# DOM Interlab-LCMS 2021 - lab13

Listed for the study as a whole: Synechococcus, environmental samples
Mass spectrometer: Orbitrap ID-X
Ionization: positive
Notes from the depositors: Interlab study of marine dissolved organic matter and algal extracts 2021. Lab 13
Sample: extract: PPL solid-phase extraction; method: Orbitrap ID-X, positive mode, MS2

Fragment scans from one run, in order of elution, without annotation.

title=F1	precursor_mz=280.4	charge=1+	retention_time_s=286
|mass|rel. int. %|
|---|---|
|280.4|100|
|280.5|59|
|202.3|24|
|262.4|23|
|280.4|16|
|248.4|15|
|220.4|15|
|280.5|13|
|174.3|11|
|234.4|9|
|280.4|9|
|160.2|9|
|146.2|8|
|175.3|8|
$$$$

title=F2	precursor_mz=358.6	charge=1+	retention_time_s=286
|mass|rel. int. %|
|---|---|
|103.1|100|
|89.1|65|
|133.2|54|
|341.5|50|
|87.1|31|
|358.6|25|
|131.2|12|
|147.2|10|
|358.6|10|
|323.4|9|
|177.3|9|
|235.4|9|
|175.3|8|
|207.3|8|
$$$$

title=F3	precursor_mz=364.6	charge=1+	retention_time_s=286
|mass|rel. int. %|
|---|---|
|364.6|100|
|332.5|28|
|364.5|17|
|364.5|7|
|347.5|6|
|347.5|5|
|333.4|5|
|333.5|4|
|124.2|3|
|333.5|3|
|314.5|3|
|364.6|2|
|346.5|2|
|305.4|2|
$$$$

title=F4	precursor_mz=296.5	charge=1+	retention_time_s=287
|mass|rel. int. %|
|---|---|
|296.5|100|
|296.5|70|
|162.3|26|
|296.5|15|
|278.5|4|
|222.4|4|
|278.4|3|
|296.4|3|
|264.4|2|
|250.4|2|
|264.4|2|
|278.4|2|
|127.2|2|
|246.4|2|
$$$$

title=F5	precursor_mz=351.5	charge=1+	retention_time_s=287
|mass|rel. int. %|
|---|---|
|351.5|100|
|351.5|86|
|319.4|31|
|333.5|27|
|334.5|21|
|351.6|19|
|173.5|18|
|302.4|12|
|320.4|11|
|291.4|11|
|274.4|10|
|351.5|10|
|292.4|9|
|334.5|8|
$$$$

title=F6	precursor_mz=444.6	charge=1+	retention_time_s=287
|mass|rel. int. %|
|---|---|
|409.6|100|
|409.5|99|
|391.5|79|
|444.6|72|
|391.5|64|
|427.6|62|
|427.5|61|
|363.5|58|
|381.5|49|
|444.6|49|
|345.5|43|
|363.5|39|
|173.5|34|
|444.7|30|
$$$$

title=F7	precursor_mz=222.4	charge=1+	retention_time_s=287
|mass|rel. int. %|
|---|---|
|222.4|100|
|222.3|29|
|150.2|20|
|222.4|17|
|204.3|15|
|108.2|15|
|162.3|12|
|99.1|11|
|190.3|10|
|176.3|8|
|68.1|7|
|122.2|7|
|222.3|7|
|222.3|6|
$$$$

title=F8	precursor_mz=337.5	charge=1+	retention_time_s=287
|mass|rel. int. %|
|---|---|
|322.4|100|
|307.4|79|
|321.5|72|
|290.4|54|
|304.4|40|
|262.4|39|
|294.4|39|
|280.4|32|
|308.4|29|
|173.3|29|
|234.3|29|
|289.4|28|
|187.3|26|
|244.3|26|
$$$$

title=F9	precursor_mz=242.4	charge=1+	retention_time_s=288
|mass|rel. int. %|
|---|---|
|123.2|100|
|183.3|94|
|122.2|52|
|182.3|22|
|95.2|15|
|96.2|15|
|151.2|12|
|88.1|11|
|130.2|8|
|86.2|7|
|169.3|7|
|93.2|6|
|80.1|6|
|81.1|5|
$$$$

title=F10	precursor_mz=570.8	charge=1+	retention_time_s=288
|mass|rel. int. %|
|---|---|
|174.3|100|
|124.2|17|
|83.1|12|
|570.8|11|
|156.3|11|
|175.3|9|
|112.2|6|
|110.2|6|
|88.2|6|
|553.7|5|
|535.7|5|
|170.2|4|
|85.1|3|
|517.6|3|
$$$$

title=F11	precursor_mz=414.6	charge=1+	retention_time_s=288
|mass|rel. int. %|
|---|---|
|379.5|100|
|379.5|96|
|361.5|77|
|397.5|77|
|397.5|72|
|414.5|69|
|351.5|55|
|333.4|54|
|333.5|52|
|414.6|47|
|361.4|46|
|315.4|39|
|414.6|39|
|351.5|31|
$$$$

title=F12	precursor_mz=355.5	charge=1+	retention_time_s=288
|mass|rel. int. %|
|---|---|
|355.5|100|
|340.5|11|
|280.4|7|
|338.5|6|
|281.4|6|
|127.2|4|
|321.5|3|
|278.4|3|
|355.6|3|
|355.5|3|
|337.5|3|
|339.5|3|
|173.5|3|
|321.4|3|
$$$$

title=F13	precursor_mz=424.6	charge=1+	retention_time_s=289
|mass|rel. int. %|
|---|---|
|409.6|100|
|391.5|99|
|391.5|73|
|373.5|62|
|409.5|62|
|345.5|43|
|408.5|43|
|363.5|41|
|363.5|40|
|299.4|35|
|410.6|34|
|345.4|33|
|392.5|30|
|373.5|30|
$$$$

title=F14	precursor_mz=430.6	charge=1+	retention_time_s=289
|mass|rel. int. %|
|---|---|
|395.5|100|
|377.5|56|
|349.5|53|
|395.5|45|
|413.6|42|
|430.6|36|
|430.6|30|
|359.5|27|
|331.4|26|
|367.5|24|
|349.4|24|
|173.5|24|
|317.4|23|
|413.5|22|
$$$$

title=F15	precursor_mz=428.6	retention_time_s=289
|mass|rel. int. %|
|---|---|
|393.5|100|
|411.5|61|
|365.5|46|
|375.5|46|
|393.5|43|
|375.5|39|
|347.5|38|
|428.6|36|
|333.4|25|
|111.2|23|
|301.4|23|
|428.6|22|
|329.4|22|
|410.6|21|
$$$$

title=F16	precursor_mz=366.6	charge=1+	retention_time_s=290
|mass|rel. int. %|
|---|---|
|349.5|100|
|335.5|82|
|350.5|63|
|333.5|43|
|173.5|43|
|290.4|39|
|351.5|38|
|333.4|36|
|327.4|35|
|164.2|35|
|322.4|34|
|350.5|34|
|304.4|34|
|307.4|34|
$$$$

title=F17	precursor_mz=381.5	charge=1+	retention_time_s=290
|mass|rel. int. %|
|---|---|
|381.5|100|
|381.6|69|
|364.5|30|
|381.5|27|
|363.5|23|
|349.5|20|
|365.5|19|
|363.5|17|
|350.5|15|
|321.5|12|
|349.4|12|
|346.5|12|
|331.5|12|
|364.5|12|
$$$$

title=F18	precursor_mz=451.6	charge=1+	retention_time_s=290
|mass|rel. int. %|
|---|---|
|173.5|100|
|437.6|73|
|435.6|67|
|419.5|66|
|436.6|64|
|436.6|58|
|173.5|53|
|435.6|52|
|437.5|43|
|373.5|36|
|401.5|35|
|390.5|34|
|391.5|33|
|418.6|33|
$$$$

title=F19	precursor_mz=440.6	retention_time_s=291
|mass|rel. int. %|
|---|---|
|405.5|100|
|423.6|93|
|440.6|67|
|440.7|64|
|405.6|58|
|377.5|54|
|422.6|52|
|440.6|51|
|359.5|49|
|387.5|44|
|423.6|36|
|387.5|32|
|173.5|24|
|424.5|24|
$$$$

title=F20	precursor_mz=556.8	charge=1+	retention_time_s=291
|mass|rel. int. %|
|---|---|
|174.3|100|
|160.3|47|
|83.1|46|
|110.2|46|
|521.6|26|
|521.7|26|
|124.2|23|
|366.6|19|
|142.2|17|
|503.7|15|
|503.6|13|
|127.2|13|
|175.3|13|
|522.7|13|
$$$$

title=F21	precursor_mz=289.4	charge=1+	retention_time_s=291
|mass|rel. int. %|
|---|---|
|257.4|100|
|289.4|36|
|229.4|15|
|271.4|12|
|289.4|12|
|169.3|6|
|214.3|5|
|242.3|4|
|258.4|3|
|289.5|3|
|215.3|2|
|101.2|2|
|111.2|2|
|127.2|2|
$$$$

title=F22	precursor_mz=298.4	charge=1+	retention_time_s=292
|mass|rel. int. %|
|---|---|
|117.2|100|
|298.5|34|
|59.1|24|
|103.1|17|
|298.5|15|
|103.2|14|
|223.3|11|
|298.5|11|
|298.4|9|
|281.4|5|
|280.4|5|
|298.4|5|
|161.2|5|
|280.5|5|
$$$$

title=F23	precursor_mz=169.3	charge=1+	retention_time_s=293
|mass|rel. int. %|
|---|---|
|141.2|100|
|169.3|68|
|111.2|66|
|123.2|64|
|109.2|59|
|95.2|51|
|127.2|39|
|81.2|38|
|69.1|27|
|151.2|15|
|99.2|15|
|67.1|14|
|95.1|12|
|55.1|12|
$$$$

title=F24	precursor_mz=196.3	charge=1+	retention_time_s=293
|mass|rel. int. %|
|---|---|
|114.1|100|
|196.3|81|
|196.3|39|
|73.0|38|
|91.0|25|
|95.1|25|
|155.2|19|
|132.1|18|
|148.2|13|
|196.3|13|
|136.2|13|
|137.2|12|
|196.4|9|
|173.5|7|
$$$$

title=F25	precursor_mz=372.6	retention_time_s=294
|mass|rel. int. %|
|---|---|
|372.6|100|
|103.1|54|
|372.6|44|
|337.5|27|
|101.2|25|
|130.2|21|
|372.6|18|
|337.4|16|
|309.4|14|
|355.5|14|
|319.4|12|
|355.5|12|
|372.5|12|
|279.4|9|
$$$$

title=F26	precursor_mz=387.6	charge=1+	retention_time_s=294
|mass|rel. int. %|
|---|---|
|387.6|100|
|285.4|41|
|372.6|11|
|353.5|6|
|286.4|4|
|387.5|4|
|313.5|4|
|244.3|4|
|129.2|4|
|335.4|3|
|371.5|3|
|307.4|3|
|137.2|2|
|353.4|2|
$$$$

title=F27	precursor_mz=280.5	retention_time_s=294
|mass|rel. int. %|
|---|---|
|280.5|100|
|262.4|17|
|178.3|5|
|206.4|5|
|249.4|4|
|124.2|3|
|248.3|3|
|248.4|3|
|222.4|3|
|220.3|2|
$$$$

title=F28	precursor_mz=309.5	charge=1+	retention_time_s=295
|mass|rel. int. %|
|---|---|
|292.4|100|
|278.4|98|
|232.3|50|
|250.4|47|
|260.3|44|
|173.5|40|
|292.4|38|
|293.4|37|
|264.4|35|
|275.4|31|
|190.3|31|
|204.3|27|
|292.5|27|
|246.4|26|
$$$$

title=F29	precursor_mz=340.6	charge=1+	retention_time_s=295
|mass|rel. int. %|
|---|---|
|340.6|100|
|322.6|88|
|209.4|46|
|227.4|23|
|114.2|21|
|96.2|17|
|323.6|11|
|113.2|9|
|226.4|7|
|210.4|4|
|69.1|4|
|228.4|2|
|340.5|2|
|228.4|2|
$$$$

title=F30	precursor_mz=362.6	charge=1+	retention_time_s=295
|mass|rel. int. %|
|---|---|
|362.6|100|
|362.6|12|
|362.5|7|
|345.5|2|
|327.4|2|
|331.5|1|
|299.4|1|
|362.5|1|
|303.4|1|
|281.4|1|
|277.3|1|
$$$$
